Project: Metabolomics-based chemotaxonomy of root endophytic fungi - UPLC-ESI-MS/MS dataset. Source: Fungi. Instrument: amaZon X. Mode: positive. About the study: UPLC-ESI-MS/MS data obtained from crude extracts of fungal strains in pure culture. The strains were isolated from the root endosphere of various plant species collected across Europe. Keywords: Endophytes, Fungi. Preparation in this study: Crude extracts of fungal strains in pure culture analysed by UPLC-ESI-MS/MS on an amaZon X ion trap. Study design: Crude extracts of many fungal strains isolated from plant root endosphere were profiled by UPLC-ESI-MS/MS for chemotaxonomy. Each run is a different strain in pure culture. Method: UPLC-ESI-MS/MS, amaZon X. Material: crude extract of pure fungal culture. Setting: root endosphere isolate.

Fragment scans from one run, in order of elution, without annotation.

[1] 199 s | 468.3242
307.0637[3%]
336.1351[100%]
337.1492[17%]
338.2114[2%]
424.0121[3%]
440.0158[6%]
441.0627[2%]
442.0074[49%]
448.9395[5%]
450.1122[3%]
450.9621[3%]

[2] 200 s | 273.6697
102.0442[4%]
154.1574[3%]
178.0838[2%]
196.1352[16%]
214.1140[40%]
215.1361[2%]
228.0496[2%]
237.0372[4%]
238.1160[22%]
243.0536[4%]
254.1680[3%]
255.0446[16%]
256.0930[100%]
257.0540[3%]

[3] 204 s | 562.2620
446.9489[100%]
447.9466[29%]
456.9786[9%]
486.9550[58%]
487.9543[16%]
496.9791[13%]
503.9586[48%]
504.9315[15%]
514.9761[58%]
515.9658[9%]
528.9882[25%]
543.9996[26%]
544.9769[16%]
546.9802[11%]

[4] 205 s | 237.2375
109.0909[7%]
111.0831[11%]
137.0650[59%]
139.0580[54%]
145.0496[9%]
147.0264[8%]
149.0290[32%]
151.0020[13%]
165.0276[21%]
167.0194[10%]
181.0812[6%]
191.0299[7%]
193.0049[100%]
194.0166[13%]

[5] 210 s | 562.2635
443.0168[15%]
446.9654[100%]
447.9524[33%]
457.0272[15%]
486.9520[87%]
488.0186[28%]
503.9620[93%]
504.9564[31%]
514.9961[86%]
515.9529[29%]
526.9846[19%]
528.9408[23%]
543.9229[40%]
544.9715[33%]

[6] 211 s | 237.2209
111.0692[16%]
135.0965[9%]
137.0753[57%]
139.0460[31%]
145.0712[9%]
147.0450[21%]
149.0285[34%]
151.0378[9%]
163.0779[12%]
165.0425[19%]
177.0677[8%]
191.1115[14%]
193.0270[100%]
219.0250[11%]

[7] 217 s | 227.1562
139.1158[5%]
143.0531[4%]
149.0826[6%]
151.0456[13%]
157.0426[8%]
165.0844[7%]
167.0228[8%]
180.1487[6%]
183.0358[100%]
207.0291[34%]
207.9885[10%]
208.2545[6%]
209.0628[47%]
210.1675[6%]

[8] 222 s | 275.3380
141.1073[25%]
154.0536[7%]
157.0961[14%]
159.0779[10%]
164.1330[28%]
165.1179[21%]
182.1253[75%]
183.0735[9%]
200.1178[70%]
207.0807[15%]
208.0781[12%]
225.0774[49%]
243.0677[100%]
257.1394[7%]

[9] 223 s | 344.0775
136.0533[74%]
152.1505[6%]
170.0436[19%]
209.0437[16%]
210.0650[6%]
253.0462[7%]
306.1821[7%]
311.1054[32%]
315.0534[7%]
324.1606[100%]
325.1222[59%]
326.0726[21%]
327.0294[13%]
342.1491[8%]

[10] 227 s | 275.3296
103.1410[14%]
159.1010[11%]
164.1271[10%]
165.0993[18%]
182.1306[80%]
183.0678[10%]
200.1041[100%]
207.1344[17%]
208.0843[20%]
216.1258[47%]
225.0923[36%]
226.0483[11%]
243.0810[87%]
257.1135[10%]

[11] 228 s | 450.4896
207.1902[2%]
318.1239[100%]
319.1370[21%]
320.1176[21%]
407.1369[2%]
419.1506[2%]
431.0939[3%]
432.0865[3%]
433.0556[4%]

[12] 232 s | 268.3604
106.9284[11%]
109.1120[25%]
113.1176[14%]
119.0389[19%]
120.0935[7%]
137.0215[17%]
155.0790[100%]
193.1781[14%]
223.0391[7%]
233.1492[16%]
246.8040[6%]
250.1520[7%]
251.0200[24%]
251.2334[7%]

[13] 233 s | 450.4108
199.1906[5%]
318.1169[100%]
319.1042[16%]
320.1446[33%]
353.7557[4%]
388.9912[7%]
391.0800[9%]
391.9797[7%]
393.1570[8%]
403.1625[5%]
431.1354[17%]
432.1219[23%]
433.1033[15%]
434.0575[7%]

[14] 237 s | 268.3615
110.9953[20%]
119.0980[16%]
136.0271[48%]
137.0773[62%]
155.0864[27%]
169.0988[32%]
177.0195[26%]
207.1025[25%]
221.0965[21%]
231.1024[32%]
233.2159[21%]
249.0387[100%]
250.0990[66%]
251.1079[41%]

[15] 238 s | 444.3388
281.0264[11%]
384.0853[11%]
385.0547[18%]
399.2044[10%]
408.2365[20%]
411.1914[10%]
412.0648[17%]
413.1459[15%]
425.1270[70%]
426.1982[100%]
427.0558[57%]
427.2216[17%]
428.1783[42%]
442.3347[14%]

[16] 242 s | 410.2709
278.1186[100%]
279.1102[15%]
283.1700[15%]
350.0655[11%]
353.1130[12%]
363.0713[16%]
364.0197[14%]
379.1740[13%]
379.9957[16%]
380.9502[15%]
383.1769[33%]
391.1073[59%]
392.1032[34%]
393.1231[33%]

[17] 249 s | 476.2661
265.0457[8%]
344.0997[51%]
345.1144[18%]
362.1425[9%]
415.0665[10%]
431.0435[8%]
440.1327[8%]
441.1888[9%]
443.1682[10%]
457.1230[35%]
458.0430[23%]
458.3201[8%]
459.1778[100%]
460.2282[31%]

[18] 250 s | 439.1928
169.1068[17%]
240.1122[28%]
257.1287[20%]
271.1644[8%]
306.1462[13%]
307.1854[9%]
350.1253[8%]
396.1736[7%]
411.2073[100%]
412.2034[25%]
419.1773[8%]
420.1070[12%]
421.1550[52%]
422.1414[16%]

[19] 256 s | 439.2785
169.1080[8%]
240.0849[32%]
241.1173[5%]
257.1501[22%]
271.1038[7%]
308.1409[7%]
350.1399[9%]
394.1827[8%]
411.2207[100%]
412.1795[17%]
420.1259[18%]
421.1864[37%]
422.1776[22%]
423.1211[7%]

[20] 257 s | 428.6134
327.1662[3%]
368.0965[2%]
374.1696[2%]
381.1826[3%]
384.1816[4%]
397.2068[4%]
398.2623[100%]
399.2323[29%]
400.3107[4%]
409.1913[11%]
410.1838[14%]
411.1449[10%]
412.1626[6%]
426.2766[3%]

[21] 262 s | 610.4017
424.2313[7%]
441.1810[4%]
442.2101[65%]
443.2422[20%]
460.2191[42%]
461.1734[11%]
476.1897[4%]
477.2417[7%]
478.2067[100%]
479.1994[23%]
480.1688[6%]
574.1545[5%]
592.1903[21%]
593.1342[6%]

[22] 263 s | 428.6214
131.0910[10%]
206.2161[15%]
207.1315[9%]
341.1907[15%]
342.1888[18%]
384.1561[17%]
396.1490[14%]
398.2800[85%]
400.1484[14%]
409.1149[47%]
410.2149[100%]
411.1694[30%]
412.1949[34%]
413.2069[24%]

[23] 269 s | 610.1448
440.2156[26%]
442.2197[76%]
443.2100[18%]
458.2017[23%]
460.2072[50%]
476.2181[55%]
477.2671[16%]
478.1928[100%]
479.2169[28%]
590.1560[16%]
591.1831[60%]
592.2107[61%]
593.2275[16%]
594.2056[15%]

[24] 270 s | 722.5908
396.2620[13%]
414.3033[48%]
415.2949[18%]
467.0765[17%]
484.9893[17%]
510.0128[26%]
511.0171[16%]
576.3129[100%]
577.2664[56%]
578.3519[24%]
676.1306[13%]
703.0383[30%]
704.0872[35%]
720.4117[70%]

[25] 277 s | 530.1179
259.0443[58%]
415.0215[64%]
454.0085[24%]
454.9728[98%]
456.0615[24%]
471.9505[47%]
478.9622[35%]
493.9687[53%]
495.0005[28%]
500.0106[31%]
510.9663[76%]
512.0107[100%]
513.0017[88%]
514.0515[36%]

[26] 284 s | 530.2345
278.9476[16%]
414.9571[87%]
415.9944[29%]
453.9663[35%]
454.9918[100%]
455.9987[23%]
472.0214[58%]
472.9292[17%]
478.9606[45%]
493.9847[73%]
495.0645[18%]
511.9772[92%]
513.0158[61%]
514.0051[13%]

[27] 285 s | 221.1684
105.0222[4%]
109.1151[4%]
111.0812[100%]
127.0218[18%]
135.1704[4%]
136.9908[32%]
159.0986[3%]
163.0844[12%]
166.9903[7%]
177.0182[9%]
179.1375[16%]
191.0210[3%]
193.1338[17%]
194.0530[9%]

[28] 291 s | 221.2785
109.9448[27%]
111.1155[100%]
120.0843[14%]
137.0747[16%]
153.1587[24%]
161.1437[12%]
163.1709[42%]
174.9866[16%]
176.0843[12%]
179.0841[17%]
191.0001[46%]
193.1171[67%]
201.1167[30%]
203.0153[12%]

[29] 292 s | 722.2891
480.0549[5%]
482.0477[16%]
483.0489[11%]
484.9977[12%]
532.0345[72%]
533.0432[23%]
534.0427[100%]
535.0330[25%]
576.2938[12%]
577.3503[6%]
704.3512[50%]
705.3406[26%]
706.3538[7%]
720.3382[7%]

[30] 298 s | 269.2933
111.1309[7%]
141.0833[25%]
165.1141[12%]
175.1414[7%]
181.1146[8%]
205.1560[7%]
207.0970[45%]
209.1028[41%]
219.0741[16%]
225.0858[30%]
233.1078[32%]
249.1019[21%]
251.1159[100%]
252.0629[6%]

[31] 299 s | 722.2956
414.3003[11%]
452.0673[7%]
453.1501[6%]
454.1175[5%]
455.0979[4%]
485.0093[4%]
576.2330[12%]
577.2819[6%]
702.3210[5%]
703.2412[4%]
704.3643[72%]
705.3129[31%]
706.3307[32%]
720.3362[100%]

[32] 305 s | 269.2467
111.1350[6%]
141.0808[25%]
165.1189[8%]
175.0827[5%]
181.1268[7%]
205.0910[6%]
207.0960[48%]
209.0796[35%]
219.0847[14%]
225.0932[29%]
233.0713[29%]
249.1012[9%]
251.0755[100%]
252.1025[8%]

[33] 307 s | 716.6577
378.2477[16%]
412.3582[19%]
413.4096[19%]
514.0826[18%]
527.1017[13%]
542.0768[16%]
543.0783[18%]
573.1770[12%]
574.3217[79%]
575.3315[100%]
696.0986[26%]
696.8929[13%]
697.3265[26%]
698.1841[32%]

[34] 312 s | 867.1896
395.1703[4%]
412.2878[26%]
413.3441[16%]
414.3243[31%]
415.2396[4%]
720.3732[40%]
721.4124[43%]
722.3612[100%]
723.3685[35%]
754.1472[3%]
850.4143[15%]
864.4726[6%]
865.2574[4%]
865.5602[9%]

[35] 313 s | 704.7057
364.2538[20%]
396.3480[55%]
397.2816[28%]
398.2911[20%]
410.0529[5%]
533.1471[8%]
558.2939[99%]
559.3516[100%]
560.2109[30%]
560.3993[11%]
617.0845[5%]
685.2150[7%]
686.0379[7%]
688.1138[6%]

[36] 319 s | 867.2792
396.3189[3%]
414.3049[27%]
415.2885[8%]
722.3880[100%]
723.3608[55%]
850.3546[4%]

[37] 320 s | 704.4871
397.2296[29%]
398.3245[29%]
469.1100[41%]
558.3182[80%]
559.2623[100%]
560.2480[43%]
650.2205[28%]
667.2307[41%]
669.1099[39%]
671.3973[26%]
685.0004[56%]
685.2239[67%]
686.2327[32%]
687.2344[75%]

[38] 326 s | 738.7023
368.2675[16%]
396.1145[100%]
397.1100[77%]
412.3373[19%]
414.2821[17%]
430.3288[81%]
431.2951[26%]
592.2815[99%]
593.3126[66%]
692.3486[22%]
693.4223[19%]
720.3242[97%]
721.3312[52%]
736.3788[29%]

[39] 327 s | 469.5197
281.1870[12%]
294.1028[13%]
312.1656[11%]
340.1124[14%]
365.1497[11%]
415.2401[11%]
432.1944[10%]
433.2163[36%]
434.2250[11%]
435.2108[19%]
450.2467[52%]
451.1968[100%]
452.2087[68%]
453.2056[49%]

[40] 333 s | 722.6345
378.3331[9%]
394.2512[7%]
396.3401[6%]
398.3182[11%]
412.2939[6%]
414.3108[25%]
415.3212[11%]
576.3298[44%]
577.3329[24%]
578.3473[11%]
704.3550[100%]
705.3174[41%]
706.3411[8%]
720.3647[68%]

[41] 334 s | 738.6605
396.2678[19%]
397.2758[10%]
430.3088[9%]
592.3157[17%]
593.3024[12%]
606.2925[9%]
692.3924[10%]
706.4390[9%]
718.3250[42%]
719.2596[30%]
720.3287[47%]
721.3197[26%]
734.3571[14%]
736.3795[100%]

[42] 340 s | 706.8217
380.2899[4%]
381.3125[3%]
398.3212[32%]
399.2942[26%]
400.3295[4%]
560.3424[100%]
561.3357[97%]
562.3710[23%]

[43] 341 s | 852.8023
398.3141[22%]
399.2042[6%]
399.3956[9%]
706.3514[57%]
707.4009[100%]
708.3696[39%]
850.5256[8%]

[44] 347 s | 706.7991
380.3380[7%]
398.2808[33%]
399.3330[22%]
400.3702[5%]
560.2825[100%]
561.3220[80%]
562.2911[21%]
562.7794[3%]
563.4702[6%]
704.3998[16%]

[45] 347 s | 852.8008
380.3647[4%]
398.3249[30%]
399.3488[13%]
706.4068[70%]
707.4124[100%]
708.3958[35%]
850.4375[7%]
850.6751[13%]

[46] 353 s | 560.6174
305.0519[17%]
306.1071[7%]
307.9594[5%]
366.2298[12%]
380.3192[23%]
398.3107[100%]
399.2948[32%]
411.2097[6%]
430.0825[6%]
444.1693[11%]
542.2020[8%]
542.9086[8%]
543.2592[16%]
544.2216[19%]

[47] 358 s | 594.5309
426.2333[29%]
427.1684[9%]
444.2161[17%]
445.2958[8%]
446.2248[7%]
462.2130[100%]
463.2148[29%]
464.2401[31%]
558.1671[8%]
575.1941[7%]
576.2030[14%]
577.0920[4%]
577.3030[4%]
578.2324[8%]

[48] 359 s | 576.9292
293.1768[10%]
426.1608[4%]
444.2315[50%]
445.2173[16%]
446.2517[100%]
447.2179[14%]
462.2142[18%]
463.2611[3%]
542.2321[3%]
557.1808[6%]
558.2503[10%]
559.2130[7%]
560.2150[5%]

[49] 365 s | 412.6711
171.0979[9%]
173.0891[28%]
183.1355[8%]
207.1158[10%]
225.0752[10%]
234.1644[14%]
267.1281[25%]
393.1898[8%]
394.2753[37%]
395.1915[13%]
396.2563[27%]
397.2751[100%]
398.2604[29%]
410.2253[21%]

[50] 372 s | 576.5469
408.2327[2%]
426.2099[46%]
427.2312[16%]
444.2112[100%]
445.2136[23%]
446.2402[8%]
558.2700[6%]
559.2070[3%]
560.2509[2%]

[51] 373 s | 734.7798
380.3213[8%]
383.0120[7%]
398.2892[7%]
526.3325[7%]
588.3022[100%]
589.2686[79%]
590.2938[41%]
602.2158[8%]
678.2652[8%]
688.3358[18%]
689.4051[8%]
704.4331[13%]
715.1457[7%]
716.3096[10%]

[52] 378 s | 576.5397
293.1291[2%]
426.2475[41%]
427.2366[11%]
428.2783[8%]
444.2369[100%]
445.2343[30%]
446.2582[22%]
543.2239[2%]
557.2173[5%]
558.2074[16%]
559.0587[5%]
559.2473[3%]
560.2263[8%]

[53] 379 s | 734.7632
588.2457[100%]
589.3165[83%]
590.3814[30%]
603.2430[16%]
688.2625[24%]
689.1815[17%]
698.0701[36%]
699.1892[23%]
706.3093[17%]
715.0943[61%]
715.3526[50%]
716.2279[98%]
717.1447[90%]
718.2947[53%]

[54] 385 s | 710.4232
278.0338[6%]
321.0634[23%]
346.0710[15%]
347.0943[7%]
362.0886[14%]
364.1126[100%]
365.1039[56%]
380.0989[10%]
381.1223[11%]
382.0788[83%]
383.0860[63%]
690.2655[8%]
692.2258[13%]
693.2369[10%]

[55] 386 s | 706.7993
319.0704[16%]
362.0815[83%]
364.0878[23%]
380.1244[83%]
381.1112[20%]
382.0892[28%]
398.3265[36%]
399.3559[24%]
560.3460[100%]
561.3155[82%]
687.2608[17%]
688.1826[19%]
689.1691[22%]
690.2112[47%]

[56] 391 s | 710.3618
362.1113[21%]
363.0781[21%]
364.0991[73%]
365.1197[45%]
381.1067[20%]
382.0901[100%]
383.0634[98%]
384.1053[19%]
385.1319[27%]
690.1736[68%]
691.2280[48%]
692.2002[48%]
693.2394[38%]
708.3674[46%]

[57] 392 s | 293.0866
133.1607[4%]
137.1177[4%]
145.0963[7%]
151.1176[12%]
159.1313[6%]
161.1659[5%]
177.1193[8%]
239.1541[9%]
247.2113[4%]
257.1465[12%]
273.1583[34%]
274.1717[50%]
275.1600[100%]
276.1268[8%]

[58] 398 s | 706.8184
378.0987[12%]
380.1137[35%]
381.0456[10%]
382.1063[10%]
398.3206[17%]
399.2847[8%]
426.2850[7%]
462.2983[17%]
560.3490[100%]
561.3357[64%]
562.2780[12%]
688.2271[19%]
689.1103[6%]
690.2384[8%]

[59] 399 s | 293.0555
135.1294[7%]
149.1696[7%]
151.0956[50%]
159.1460[14%]
161.1118[8%]
163.1782[7%]
177.1320[40%]
237.1108[8%]
247.1196[8%]
257.1783[27%]
273.1533[30%]
274.1433[11%]
275.1534[100%]
276.1996[9%]

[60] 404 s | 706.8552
378.0554[5%]
398.2864[33%]
399.3705[13%]
426.2738[8%]
462.2278[13%]
549.1105[7%]
560.3083[100%]
561.3583[64%]
562.3207[23%]
669.1220[7%]
687.3185[19%]
688.2844[20%]
689.2355[17%]
690.2898[16%]
